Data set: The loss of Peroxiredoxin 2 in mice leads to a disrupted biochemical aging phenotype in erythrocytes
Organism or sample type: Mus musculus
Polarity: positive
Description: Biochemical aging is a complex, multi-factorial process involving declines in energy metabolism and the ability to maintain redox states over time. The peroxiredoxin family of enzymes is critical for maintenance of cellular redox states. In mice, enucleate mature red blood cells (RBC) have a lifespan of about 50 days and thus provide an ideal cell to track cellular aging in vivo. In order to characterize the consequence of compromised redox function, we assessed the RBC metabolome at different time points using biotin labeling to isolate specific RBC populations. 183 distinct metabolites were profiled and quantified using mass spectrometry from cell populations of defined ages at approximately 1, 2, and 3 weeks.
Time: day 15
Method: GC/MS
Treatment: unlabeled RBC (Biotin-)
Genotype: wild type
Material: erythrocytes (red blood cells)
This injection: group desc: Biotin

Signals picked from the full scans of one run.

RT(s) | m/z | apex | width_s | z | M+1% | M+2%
342 | 100.1 | 8.5e5 | 1 | 1 | 10 | -
344 | 72.5 | 4.6e5 | 1 | - | - | -
348 | 211.1 | 3.7e5 | 1 | - | - | -
349 | 174.1 | 7.0e5 | 1 | 1 | 12 | 6
360 | 189.1 | 6.4e5 | 2 | - | - | -
360 | 148.1 | 3.1e5 | 2 | - | - | -
360 | 147.1 | 1.5e6 | 2 | - | - | -
368 | 170.2 | 5.4e5 | 1 | 1 | 20 | 7
371 | 206.2 | 1.1e6 | 2 | - | - | -
371 | 145.1 | 3.8e5 | 2 | - | - | -
371 | 283.1 | 1.1e7 | 1 | 1 | 24 | 15
371 | 297.5 | 9.7e6 | 2 | - | - | -
371 | 298.2 | 7.3e6 | 2 | - | - | -
371 | 313.1 | 2.8e6 | 2 | - | - | -
371 | 210.2 | 1.7e6 | 1 | - | - | -
371 | 312.6 | 1.3e6 | 2 | - | - | -
371 | 221.1 | 1.2e6 | 1 | - | - | -
371 | 294.3 | 1.2e6 | 2 | - | - | -
371 | 312.1 | 1.1e6 | 2 | - | - | -
371 | 281.9 | 8.8e5 | 1 | - | - | -
371 | 177.1 | 7.4e5 | 1 | - | - | -
371 | 293.8 | 6.5e5 | 2 | - | - | -
371 | 167.0 | 5.4e5 | 1 | 1 | 12 | 20
371 | 120.1 | 5.2e5 | 1 | - | - | -
371 | 222.2 | 4.5e5 | 2 | - | - | -
371 | 197.1 | 4.2e5 | 1 | 1 | 20 | 11
371 | 89.9 | 3.9e5 | 1 | - | - | -
371 | 188.4 | 3.9e5 | 2 | - | - | -
371 | 114.1 | 2.9e5 | 1 | - | - | -
371 | 280.2 | 2.8e5 | 1 | - | - | -
371 | 299.0 | 2.0e8 | 1 | 1 | 23 | 12
371 | 73.0 | 7.4e7 | 1 | 1 | 8 | 6
371 | 314.1 | 2.3e7 | 1 | 1 | 24 | 12
371 | 133.0 | 1.2e7 | 1 | 1 | 18 | -
371 | 207.1 | 1.1e7 | 1 | 1 | 21 | 16
371 | 211.0 | 8.9e6 | 1 | 1 | 15 | 8
371 | 147.1 | 6.9e6 | 1 | 1 | 18 | 14
371 | 193.0 | 6.5e6 | 1 | 1 | 21 | 24
371 | 191.0 | 6.4e6 | 1 | - | - | -
371 | 296.6 | 5.6e6 | 1 | - | - | -
371 | 225.1 | 4.6e6 | 1 | 1 | 21 | 29
371 | 135.0 | 4.2e6 | 1 | 1 | 13 | -
371 | 91.1 | 3.4e6 | 1 | - | - | -
371 | 131.1 | 3.1e6 | 2 | - | - | -
371 | 132.2 | 3.0e6 | 1 | - | - | -
371 | 295.8 | 2.6e6 | 1 | - | - | -
371 | 92.1 | 2.5e6 | 1 | 1 | 12 | 1
371 | 59.1 | 2.3e6 | 1 | - | - | -
371 | 115.0 | 2.2e6 | 1 | - | - | -
371 | 205.2 | 2.1e6 | 1 | - | - | -
371 | 192.1 | 2.1e6 | 1 | - | - | -
371 | 189.1 | 2.0e6 | 1 | - | - | -
371 | 77.0 | 1.9e6 | 2 | - | - | -
371 | 119.0 | 1.8e6 | 1 | - | - | -
371 | 137.0 | 1.5e6 | 1 | 1 | 16 | 8
371 | 181.0 | 1.5e6 | 1 | 1 | 22 | -
371 | 103.0 | 1.3e6 | 1 | - | - | -
371 | 121.0 | 1.3e6 | 1 | 1 | 15 | 27
371 | 71.1 | 1.3e6 | 1 | - | - | -
371 | 117.0 | 1.3e6 | 1 | - | - | -
371 | 151.1 | 1.1e6 | 1 | 1 | 15 | 22
371 | 269.1 | 1.1e6 | 1 | 1 | 28 | 12
371 | 162.1 | 1.0e6 | 1 | - | - | -
371 | 105.0 | 9.9e5 | 1 | - | - | -
371 | 190.1 | 9.8e5 | 2 | - | - | -
371 | 61.1 | 8.0e5 | 1 | 1 | 9 | 21
371 | 179.0 | 7.9e5 | 1 | - | - | -
371 | 165.0 | 7.5e5 | 2 | - | - | -
371 | 267.0 | 6.9e5 | 1 | - | - | -
371 | 293.1 | 6.6e5 | 1 | - | - | -
371 | 58.1 | 6.4e5 | 1 | - | - | -
371 | 281.2 | 6.3e5 | 2 | - | - | -
371 | 70.1 | 6.1e5 | 1 | - | - | -
371 | 253.0 | 6.1e5 | 1 | 1 | 26 | -
371 | 146.1 | 6.0e5 | 2 | - | - | -
371 | 311.2 | 6.0e5 | 1 | - | - | -
371 | 163.1 | 5.9e5 | 1 | - | - | -
371 | 57.1 | 5.8e5 | 1 | - | - | -
371 | 183.0 | 5.8e5 | 1 | 1 | 15 | 12
371 | 224.2 | 5.7e5 | 1 | - | - | -
371 | 255.0 | 4.8e5 | 1 | - | - | -
371 | 104.1 | 4.6e5 | 1 | - | - | -
371 | 130.2 | 4.4e5 | 2 | - | - | -
371 | 223.2 | 4.3e5 | 1 | - | - | -
371 | 65.1 | 4.3e5 | 1 | - | - | -
371 | 116.1 | 4.3e5 | 1 | - | - | -
371 | 144.8 | 4.1e5 | 1 | - | - | -
371 | 178.1 | 3.8e5 | 1 | - | - | -
371 | 87.1 | 3.7e5 | 1 | - | - | -
371 | 89.1 | 3.6e5 | 2 | - | - | -
371 | 204.3 | 3.6e5 | 2 | - | - | -
371 | 78.1 | 3.6e5 | 2 | - | - | -
371 | 118.1 | 3.3e5 | 1 | - | - | -
371 | 55.1 | 3.3e5 | 2 | - | - | -
371 | 180.1 | 3.2e5 | 2 | - | - | -
371 | 188.0 | 3.0e5 | 2 | - | - | -
371 | 176.1 | 2.9e5 | 2 | - | - | -
371 | 150.2 | 2.9e5 | 2 | - | - | -
371 | 289.8 | 2.8e5 | 2 | - | - | -
372 | 72.0 | 2.9e6 | 1 | - | - | -
373 | 70.1 | 6.2e5 | 1 | - | - | -
373 | 160.2 | 3.3e5 | 1 | - | - | -
374 | 170.2 | 5.8e5 | 1 | - | - | -
384 | 73.1 | 1.5e6 | 3 | - | - | -
386 | 142.1 | 1.6e6 | 1 | 1 | 18 | 8
386 | 72.1 | 2.8e5 | 3 | - | - | -
387 | 112.1 | 2.9e5 | 1 | - | - | -
389 | 146.8 | 3.2e5 | 2 | - | - | -
389 | 174.2 | 3.7e5 | 2 | - | - | -
394 | 72.5 | 3.4e5 | 2 | - | - | -
405 | 73.0 | 2.5e6 | 3 | 1 | 8 | 13
405 | 206.5 | 4.4e5 | 2 | - | - | -
405 | 295.1 | 3.1e5 | 2 | - | - | -
405 | 207.1 | 1.4e6 | 3 | 1 | 24 | 15
414 | 188.2 | 4.1e5 | 1 | - | - | -
414 | 73.0 | 4.1e6 | 1 | 1 | 12 | 15
414 | 204.2 | 3.9e6 | 1 | 1 | 21 | 11
414 | 218.1 | 2.6e6 | 1 | 1 | 23 | 9
414 | 147.1 | 1.1e6 | 1 | 1 | 14 | -
414 | 100.1 | 6.1e5 | 2 | 1 | 9 | 9
415 | 72.2 | 4.5e5 | 2 | - | - | -
415 | 113.1 | 3.4e5 | 1 | - | - | -
415 | 203.4 | 3.3e5 | 1 | - | - | -
415 | 241.1 | 2.1e6 | 1 | 1 | 22 | 11
415 | 256.2 | 4.7e5 | 1 | 1 | 27 | 6
415 | 240.4 | 4.4e5 | 1 | - | - | -
422 | 216.3 | 4.1e5 | 1 | - | - | -
422 | 72.1 | 3.2e5 | 2 | - | - | -
426 | 112.1 | 3.1e5 | 1 | 1 | 8 | -
426 | 73.0 | 1.3e6 | 1 | 1 | 10 | -
426 | 218.2 | 3.9e5 | 1 | - | - | -
444 | 126.2 | 3.4e6 | 1 | 1 | 12 | 1
444 | 125.6 | 1.1e6 | 1 | - | - | -
444 | 75.0 | 3.0e5 | 2 | - | - | -
460 | 230.2 | 2.9e5 | 1 | 1 | 26 | 5
465 | 281.2 | 2.8e5 | 1 | 1 | 32 | 16
469 | 147.1 | 1.1e6 | 2 | 1 | 14 | -
470 | 91.1 | 3.9e6 | 1 | - | - | -
470 | 92.1 | 3.9e6 | 1 | 1 | 6 | 1
470 | 190.3 | 9.9e5 | 1 | 1 | 18 | -
470 | 57.1 | 5.8e5 | 1 | 1 | 9 | -
470 | 189.5 | 3.7e5 | 2 | - | - | -
470 | 105.0 | 3.6e5 | 1 | 1 | 13 | -
470 | 78.0 | 3.3e5 | 1 | - | - | -
470 | 133.2 | 3.2e5 | 2 | - | - | -
470 | 73.0 | 1.4e6 | 2 | 1 | 12 | -
470 | 281.1 | 6.7e5 | 1 | - | - | -
470 | 90.2 | 4.7e5 | 2 | - | - | -
470 | 77.1 | 3.3e5 | 2 | - | - | -
470 | 65.2 | 3.2e5 | 1 | - | - | -
473 | 73.0 | 1.6e6 | 1 | 1 | 10 | 16
473 | 147.1 | 1.0e6 | 1 | 1 | 15 | 7
473 | 72.4 | 3.0e5 | 2 | - | - | -
484 | 196.1 | 9.1e6 | 1 | 1 | 16 | 4
484 | 73.1 | 4.1e6 | 1 | 1 | 10 | 11
484 | 147.1 | 9.9e5 | 1 | - | - | -
484 | 77.0 | 6.8e5 | 1 | - | - | -
484 | 194.3 | 3.0e5 | 2 | - | - | -
485 | 72.2 | 4.6e5 | 1 | - | - | -
485 | 270.1 | 4.5e5 | 1 | 1 | 31 | 18
485 | 146.7 | 3.4e5 | 3 | - | - | -
487 | 73.0 | 4.0e6 | 1 | 1 | 11 | 13
487 | 232.1 | 3.5e6 | 1 | 1 | 18 | 6
487 | 100.1 | 6.9e5 | 1 | 1 | 12 | 6
487 | 218.2 | 6.8e5 | 1 | 1 | 24 | 12
487 | 202.1 | 4.3e5 | 1 | 1 | 9 | 20
487 | 231.3 | 2.9e5 | 2 | - | - | -
487 | 72.5 | 1.2e6 | 2 | - | - | -
489 | 156.1 | 3.9e6 | 1 | 1 | 14 | 5
489 | 147.1 | 9.7e5 | 2 | - | - | -
489 | 230.1 | 4.0e5 | 2 | - | - | -
489 | 258.2 | 3.0e5 | 1 | 1 | 28 | 12
489 | 73.0 | 2.8e6 | 1 | - | - | -
489 | 155.1 | 3.8e5 | 1 | - | - | -
501 | 207.3 | 3.6e5 | 2 | - | - | -
503 | 73.0 | 7.3e5 | 1 | 1 | 10 | -
503 | 115.1 | 4.0e5 | 1 | 1 | 10 | 11
520 | 206.7 | 2.8e5 | 2 | - | - | -
528 | 142.1 | 9.1e5 | 1 | 1 | 13 | 10
528 | 70.1 | 5.2e5 | 1 | 1 | 8 | -
529 | 128.2 | 5.2e5 | 2 | - | - | -
529 | 246.2 | 2.2e6 | 1 | 1 | 18 | 8
529 | 73.1 | 2.0e6 | 2 | - | - | -
529 | 147.1 | 8.7e5 | 2 | - | - | -
529 | 75.0 | 4.4e5 | 2 | - | - | -
529 | 245.4 | 3.8e5 | 1 | - | - | -
529 | 156.1 | 3.4e5 | 2 | 1 | 19 | 20
545 | 451.1 | 9.3e5 | 1 | 1 | 41 | 25
545 | 73.1 | 7.6e5 | 2 | - | - | -
558 | 92.1 | 3.2e6 | 1 | 1 | 8 | 1
558 | 91.1 | 2.8e6 | 1 | - | - | -
558 | 90.2 | 3.3e5 | 2 | - | - | -
558 | 218.3 | 8.7e5 | 1 | 1 | 13 | -
561 | 276.5 | 5.0e5 | 1 | - | - | -
561 | 73.0 | 4.9e6 | 1 | 1 | 12 | 12
561 | 277.2 | 3.4e6 | 1 | 1 | 24 | 7
561 | 292.3 | 1.5e6 | 1 | 1 | 25 | 7
561 | 57.1 | 8.1e5 | 1 | 1 | 7 | 10
561 | 221.2 | 6.6e5 | 1 | 1 | 18 | 8
561 | 165.1 | 3.1e5 | 1 | 1 | 14 | -
573 | 188.1 | 3.3e5 | 1 | - | - | -
573 | 211.2 | 3.0e5 | 2 | - | - | -
574 | 73.0 | 5.6e6 | 1 | 1 | 10 | 16
574 | 227.2 | 3.6e6 | 1 | 1 | 21 | 10
574 | 147.1 | 2.8e6 | 1 | 1 | 18 | 8
574 | 203.2 | 2.0e6 | 1 | 1 | 18 | 8
574 | 128.1 | 8.6e5 | 1 | - | - | -
574 | 317.2 | 7.9e5 | 1 | 1 | 36 | 19
574 | 126.1 | 6.8e5 | 2 | - | - | -
574 | 156.1 | 6.5e5 | 1 | - | - | -
574 | 216.2 | 5.8e5 | 1 | - | - | -
574 | 226.3 | 4.1e5 | 2 | - | - | -
574 | 155.0 | 3.5e5 | 2 | - | - | -
574 | 131.0 | 2.9e5 | 2 | - | - | -
574 | 202.2 | 2.8e5 | 1 | - | - | -
574 | 155.3 | 3.0e5 | 2 | - | - | -
583 | 128.2 | 4.0e5 | 2 | - | - | -
583 | 117.0 | 1.3e7 | 1 | 1 | 9 | 4
583 | 75.0 | 1.2e7 | 1 | 1 | 6 | 5
583 | 271.3 | 1.1e7 | 1 | 1 | 19 | 6
583 | 129.0 | 5.7e6 | 1 | 1 | 14 | -
583 | 132.1 | 3.7e6 | 1 | 1 | 18 | 5
583 | 145.1 | 2.6e6 | 1 | 1 | 13 | -
583 | 131.1 | 2.4e6 | 1 | - | - | -
583 | 72.0 | 8.9e5 | 2 | - | - | -
583 | 57.1 | 7.8e5 | 1 | - | - | -
583 | 71.2 | 6.5e5 | 1 | - | - | -
583 | 56.1 | 5.2e5 | 1 | - | - | -
583 | 95.1 | 4.8e5 | 1 | - | - | -
583 | 201.3 | 4.6e5 | 1 | 1 | 20 | -
583 | 81.1 | 4.0e5 | 2 | - | - | -
583 | 243.2 | 3.8e5 | 1 | 1 | 22 | 4
583 | 97.1 | 3.6e5 | 1 | - | - | -
583 | 98.1 | 3.3e5 | 1 | - | - | -
583 | 185.1 | 3.1e5 | 1 | - | - | -
583 | 73.0 | 1.8e7 | 1 | 1 | 13 | -
583 | 55.1 | 2.8e6 | 1 | - | - | -
583 | 116.0 | 1.4e6 | 1 | - | - | -
583 | 69.1 | 1.2e6 | 1 | - | - | -
583 | 227.3 | 6.1e5 | 1 | 1 | 18 | 27
583 | 61.1 | 4.8e5 | 1 | - | - | -
583 | 143.1 | 4.7e5 | 1 | - | - | -
583 | 67.1 | 4.6e5 | 1 | - | - | -
583 | 270.4 | 4.5e5 | 1 | - | - | -
583 | 144.2 | 4.2e5 | 1 | - | - | -
583 | 59.1 | 3.4e5 | 1 | - | - | -
583 | 83.1 | 3.4e5 | 1 | - | - | -
583 | 115.1 | 3.1e5 | 2 | - | - | -
583 | 84.1 | 3.1e5 | 1 | - | - | -
583 | 58.1 | 3.0e5 | 1 | - | - | -
583 | 286.3 | 2.9e5 | 1 | 1 | 11 | -
584 | 299.1 | 1.5e6 | 1 | 1 | 25 | 17
584 | 357.2 | 9.6e5 | 1 | 1 | 33 | 17
584 | 147.1 | 6.5e5 | 2 | - | - | -
585 | 298.5 | 4.0e5 | 1 | - | - | -
588 | 72.7 | 3.6e5 | 2 | - | - | -
589 | 253.3 | 3.6e5 | 2 | - | - | -
590 | 73.1 | 1.4e6 | 2 | - | - | -
590 | 156.1 | 1.1e6 | 1 | 1 | 13 | 5
590 | 155.2 | 6.7e5 | 1 | - | - | -
590 | 75.1 | 4.3e5 | 1 | - | - | -
601 | 299.3 | 5.9e5 | 2 | - | - | -
601 | 357.1 | 4.4e5 | 1 | - | - | -
602 | 218.2 | 1.9e7 | 1 | 1 | 20 | 9
602 | 217.0 | 1.5e6 | 2 | - | - | -
602 | 72.0 | 1.1e6 | 1 | - | - | -
602 | 300.2 | 1.1e6 | 1 | - | - | -
602 | 301.2 | 4.2e5 | 2 | - | - | -
602 | 73.0 | 2.1e7 | 1 | 1 | 9 | 8
602 | 226.1 | 9.5e6 | 1 | 1 | 22 | -
602 | 147.1 | 3.9e6 | 1 | 1 | 18 | 9
602 | 228.1 | 3.0e6 | 1 | 1 | 15 | -
602 | 100.1 | 2.0e6 | 1 | - | - | -
602 | 125.0 | 8.6e5 | 1 | 1 | 17 | -
602 | 225.3 | 6.3e5 | 1 | - | - | -
602 | 133.1 | 6.2e5 | 1 | 1 | 13 | 17
602 | 130.1 | 5.8e5 | 1 | - | - | -
602 | 146.0 | 5.7e5 | 2 | - | - | -
602 | 59.1 | 5.5e5 | 1 | - | - | -
602 | 302.2 | 4.8e5 | 1 | 1 | 30 | -
602 | 215.9 | 4.7e5 | 1 | - | - | -
602 | 211.1 | 4.6e5 | 1 | - | - | -
602 | 101.1 | 4.2e5 | 2 | - | - | -
602 | 131.0 | 4.0e5 | 1 | - | - | -
602 | 132.1 | 3.9e5 | 2 | - | - | -
602 | 58.1 | 3.6e5 | 1 | - | - | -
602 | 103.0 | 3.0e5 | 2 | - | - | -
602 | 127.0 | 2.9e5 | 1 | - | - | -
607 | 73.0 | 8.9e5 | 2 | 1 | 13 | -
607 | 142.1 | 5.3e5 | 1 | 1 | 18 | 9
607 | 142.2 | 6.9e5 | 2 | 1 | 14 | 7
620 | 73.1 | 4.1e5 | 2 | - | - | -
631 | 73.0 | 1.1e6 | 1 | 1 | 8 | -
636 | 92.1 | 3.5e6 | 1 | 1 | 8 | 1
636 | 91.1 | 2.8e6 | 1 | - | - | -
636 | 246.3 | 5.0e5 | 1 | 1 | 21 | 7
636 | 57.2 | 4.1e5 | 1 | 1 | 8 | 11
644 | 73.0 | 3.2e6 | 1 | 1 | 9 | 11
644 | 174.1 | 2.1e6 | 1 | 1 | 19 | 9
644 | 317.3 | 1.6e6 | 1 | 1 | 31 | 15
644 | 156.2 | 7.8e5 | 1 | 1 | 14 | 15
644 | 128.1 | 7.5e5 | 1 | 1 | 14 | 25
644 | 147.1 | 5.6e5 | 2 | - | - | -
644 | 230.2 | 5.0e5 | 1 | 1 | 23 | 15
644 | 100.0 | 3.2e5 | 1 | 1 | 9 | 19
644 | 72.3 | 3.9e5 | 2 | - | - | -
681 | 130.9 | 3.1e5 | 1 | - | - | -
681 | 73.0 | 3.1e6 | 1 | - | - | -
681 | 313.3 | 2.0e6 | 1 | 1 | 27 | 6
681 | 117.0 | 2.0e6 | 1 | 1 | 12 | 6
681 | 75.1 | 1.8e6 | 1 | 1 | 7 | 8
681 | 129.1 | 1.0e6 | 1 | 1 | 17 | -
681 | 145.1 | 7.0e5 | 1 | - | - | -
681 | 132.1 | 6.9e5 | 1 | - | - | -
681 | 55.1 | 5.4e5 | 1 | - | - | -
681 | 116.2 | 4.3e5 | 1 | - | - | -
681 | 69.0 | 3.4e5 | 1 | - | - | -
681 | 131.3 | 3.3e5 | 2 | - | - | -
681 | 72.1 | 3.1e5 | 2 | - | - | -
682 | 74.1 | 4.6e5 | 1 | - | - | -
692 | 73.1 | 7.5e5 | 1 | 1 | 11 | -
692 | 217.2 | 4.2e5 | 1 | - | - | -
692 | 147.1 | 4.2e5 | 3 | - | - | -
692 | 305.1 | 4.1e5 | 1 | - | - | -
697 | 92.1 | 4.7e6 | 1 | 1 | 8 | 1
697 | 91.1 | 3.5e6 | 1 | - | - | -
697 | 274.3 | 9.2e5 | 1 | - | - | -
697 | 57.1 | 5.7e5 | 1 | 1 | 8 | 8
697 | 133.1 | 4.0e5 | 1 | - | - | -
697 | 90.1 | 3.3e5 | 1 | - | - | -
697 | 71.1 | 3.2e5 | 1 | - | - | -
697 | 105.1 | 2.8e5 | 1 | - | - | -
697 | 104.0 | 3.1e5 | 1 | - | - | -
697 | 55.1 | 3.1e5 | 1 | - | - | -
715 | 299.1 | 2.7e6 | 1 | 1 | 28 | 15
715 | 73.1 | 2.0e6 | 1 | 1 | 11 | 19
715 | 211.1 | 1.2e6 | 1 | 1 | 18 | 11
715 | 297.1 | 1.0e6 | 1 | - | - | -
715 | 147.1 | 6.1e5 | 2 | 1 | 19 | 8
715 | 387.2 | 6.1e5 | 1 | 1 | 28 | 26
715 | 207.1 | 5.7e5 | 8 | - | - | -
715 | 315.1 | 5.5e5 | 1 | - | - | -
715 | 298.2 | 4.6e5 | 1 | - | - | -
715 | 133.0 | 3.5e5 | 1 | - | - | -
715 | 314.1 | 3.1e5 | 1 | - | - | -
715 | 369.2 | 3.1e5 | 1 | - | - | -
715 | 225.1 | 2.9e5 | 1 | 1 | 21 | -
720 | 73.1 | 9.9e5 | 2 | - | - | -
723 | 129.0 | 4.6e5 | 1 | 1 | 18 | -
723 | 339.3 | 3.2e5 | 1 | 1 | 25 | 20
724 | 73.0 | 1.0e6 | 2 | - | - | -
724 | 75.0 | 6.2e5 | 2 | 1 | 13 | 19
724 | 117.1 | 5.8e5 | 1 | 1 | 12 | 8
724 | 55.1 | 3.3e5 | 1 | - | - | -
729 | 117.0 | 1.6e6 | 1 | 1 | 10 | 7
729 | 341.3 | 8.6e5 | 1 | - | - | -
729 | 129.0 | 5.6e5 | 2 | - | - | -
729 | 72.2 | 3.8e5 | 1 | - | - | -
729 | 342.3 | 3.6e5 | 1 | - | - | -
729 | 55.1 | 3.1e5 | 1 | - | - | -
729 | 73.0 | 2.0e6 | 1 | - | - | -
729 | 75.0 | 1.2e6 | 1 | 1 | 11 | 7
729 | 132.0 | 6.2e5 | 1 | - | - | -
729 | 145.1 | 4.7e5 | 1 | - | - | -
729 | 116.2 | 3.3e5 | 2 | - | - | -
729 | 74.2 | 3.2e5 | 1 | - | - | -
731 | 144.2 | 6.2e5 | 1 | 1 | 17 | -
731 | 174.0 | 3.4e5 | 2 | 1 | 16 | 15
732 | 116.2 | 4.4e5 | 2 | - | - | -
744 | 302.3 | 7.8e5 | 1 | 1 | 27 | -
744 | 133.2 | 3.5e5 | 2 | - | - | -
745 | 92.1 | 3.8e6 | 1 | 1 | 11 | 2
745 | 91.1 | 2.9e6 | 1 | - | - | -
745 | 57.1 | 5.2e5 | 1 | 1 | 5 | 4
745 | 133.0 | 4.4e5 | 1 | - | - | -
745 | 105.1 | 3.9e5 | 1 | - | - | -
755 | 73.1 | 7.8e5 | 3 | 1 | 13 | -
755 | 75.0 | 4.3e5 | 2 | - | - | -
755 | 80.1 | 3.2e5 | 1 | - | - | -
755 | 79.1 | 3.1e5 | 2 | - | - | -
757 | 258.2 | 3.5e5 | 1 | - | - | -
783 | 90.7 | 6.3e5 | 2 | - | - | -
784 | 330.4 | 6.4e5 | 1 | - | - | -
784 | 104.1 | 3.5e5 | 1 | - | - | -
784 | 92.1 | 4.0e6 | 1 | 1 | 10 | 3
784 | 91.1 | 3.1e6 | 1 | - | - | -
784 | 57.1 | 6.5e5 | 1 | 1 | 9 | -
784 | 55.1 | 4.3e5 | 1 | - | - | -
784 | 133.2 | 3.8e5 | 1 | - | - | -
784 | 105.2 | 3.1e5 | 2 | - | - | -
784 | 71.1 | 3.0e5 | 1 | - | - | -
802 | 73.0 | 1.0e6 | 2 | - | - | -
802 | 147.1 | 3.9e5 | 6 | - | - | -
853 | 206.5 | 3.0e5 | 2 | - | - | -
859 | 206.4 | 3.3e5 | 2 | - | - | -
871 | 206.4 | 4.3e5 | 3 | - | - | -
874 | 72.5 | 3.6e5 | 4 | - | - | -
879 | 206.5 | 7.0e5 | 2 | - | - | -
879 | 133.0 | 3.1e5 | 2 | - | - | -
882 | 464.5 | 2.9e5 | 1 | 1 | 47 | 15
